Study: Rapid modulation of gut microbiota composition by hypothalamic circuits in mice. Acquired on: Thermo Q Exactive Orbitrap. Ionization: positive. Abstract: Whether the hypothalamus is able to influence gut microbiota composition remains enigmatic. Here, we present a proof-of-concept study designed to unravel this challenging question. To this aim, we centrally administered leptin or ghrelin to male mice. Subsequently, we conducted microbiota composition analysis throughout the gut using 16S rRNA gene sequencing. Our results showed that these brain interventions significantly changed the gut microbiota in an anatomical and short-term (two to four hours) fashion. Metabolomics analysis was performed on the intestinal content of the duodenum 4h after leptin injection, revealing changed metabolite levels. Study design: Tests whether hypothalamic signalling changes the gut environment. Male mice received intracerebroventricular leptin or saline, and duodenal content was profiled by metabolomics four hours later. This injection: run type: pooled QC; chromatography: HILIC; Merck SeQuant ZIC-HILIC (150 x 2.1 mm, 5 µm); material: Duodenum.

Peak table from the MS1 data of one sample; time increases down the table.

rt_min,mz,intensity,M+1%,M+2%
1.91,230.102,1.2e5,-,-
1.91,501.291,1.2e5,-,-
1.91,413.239,1.1e5,-,-
1.91,470.296,1.0e5,-,-
1.91,148.043,1.0e5,-,-
1.91,459.281,9.6e4,-,-
1.91,433.211,9.0e4,-,-
1.91,188.092,8.5e4,-,-
1.91,117.074,8.3e4,-,-
1.91,500.307,7.3e4,-,-
1.91,284.160,7.2e4,-,-
1.91,166.123,6.8e4,-,-
1.91,155.081,6.7e4,-,-
1.91,419.195,5.8e4,-,-
1.91,515.286,4.8e4,-,-
1.91,94.062,4.6e4,-,-
1.91,111.092,4.3e4,-,-
1.97,314.207,8.8e5,-,-
1.97,286.176,6.8e5,-,-
1.97,176.074,6.5e5,11,27
1.97,259.165,2.3e5,-,-
1.97,177.164,1.9e5,-,-
1.97,195.174,1.7e5,-,-
1.97,501.335,1.6e5,-,-
1.97,476.306,1.5e5,-,-
1.97,340.223,1.3e5,-,-
1.97,328.186,1.3e5,-,-
1.97,444.222,1.2e5,-,-
1.97,204.087,1.1e5,-,-
1.97,229.118,5.6e4,-,-
2.02,156.102,1.3e6,-,-
2.02,417.234,3.6e5,-,-
2.02,123.085,3.3e5,-,-
2.02,344.218,2.7e5,-,-
2.02,173.128,1.8e5,-,-
2.08,844.687,1.0e6,63,27
2.08,497.358,9.4e5,-,-
2.08,425.239,9.2e5,-,-
2.08,190.107,7.2e5,-,-
2.08,334.143,6.2e5,-,-
2.08,480.331,5.5e5,23,-
2.08,472.222,4.8e5,23,-
2.08,332.163,4.3e5,-,-
2.08,155.118,3.0e5,-,-
2.08,170.081,2.8e5,-,-
2.08,185.128,2.8e5,-,-
2.08,172.097,2.6e5,-,-
2.08,213.123,2.3e5,-,-
2.08,399.224,1.9e5,-,-
2.08,568.457,1.6e5,-,-
2.08,164.038,1.5e5,-,-
2.08,293.149,1.5e5,-,-
2.08,526.269,1.2e5,-,-
2.08,320.160,1.2e5,-,-
2.08,157.097,8.6e4,-,-
2.08,504.248,6.9e4,-,-
2.08,385.185,6.6e4,-,-
2.08,168.102,6.5e4,-,-
2.08,159.113,5.9e4,-,-
2.08,340.186,5.8e4,-,-
2.08,372.212,5.4e4,-,-
2.08,114.062,5.0e4,-,-
2.08,86.071,3.5e4,-,-
2.13,444.245,1.2e6,21,-
2.13,74.096,9.6e5,-,-
2.13,669.414,9.1e5,40,-
2.13,408.293,9.0e5,-,-
2.13,183.113,5.4e5,-,-
2.13,461.271,4.8e5,-,-
2.13,164.074,4.7e5,-,-
2.13,60.081,3.6e5,-,-
2.13,818.671,2.6e5,46,-
2.13,790.640,2.3e5,53,-
2.13,342.202,2.1e5,-,-
2.13,83.080,1.9e5,-,-
2.13,540.425,1.9e5,-,-
2.13,141.004,1.7e5,-,-
2.13,466.316,1.5e5,-,-
2.13,441.270,1.3e5,-,-
2.13,431.250,1.1e5,-,-
2.13,440.337,4.7e4,-,-
2.13,257.149,4.6e4,-,-
2.13,147.984,3.7e4,-,-
2.13,130.123,3.7e4,-,-
2.13,144.175,3.4e4,-,-
2.13,210.112,3.1e4,-,-
2.19,291.101,1.3e6,-,-
2.19,884.543,5.3e5,51,22
2.19,146.027,2.6e5,-,-
2.19,139.112,2.3e5,-,-
2.19,389.185,1.8e5,-,-
2.19,169.097,1.8e5,-,-
2.19,278.211,1.7e5,-,-
2.19,402.169,1.7e5,-,-
2.19,83.065,1.3e5,-,-
2.19,447.260,1.2e5,-,-
2.19,288.144,9.5e4,-,-
2.19,520.333,8.2e4,-,-
2.19,651.393,5.9e4,-,-
2.19,112.087,5.4e4,-,-
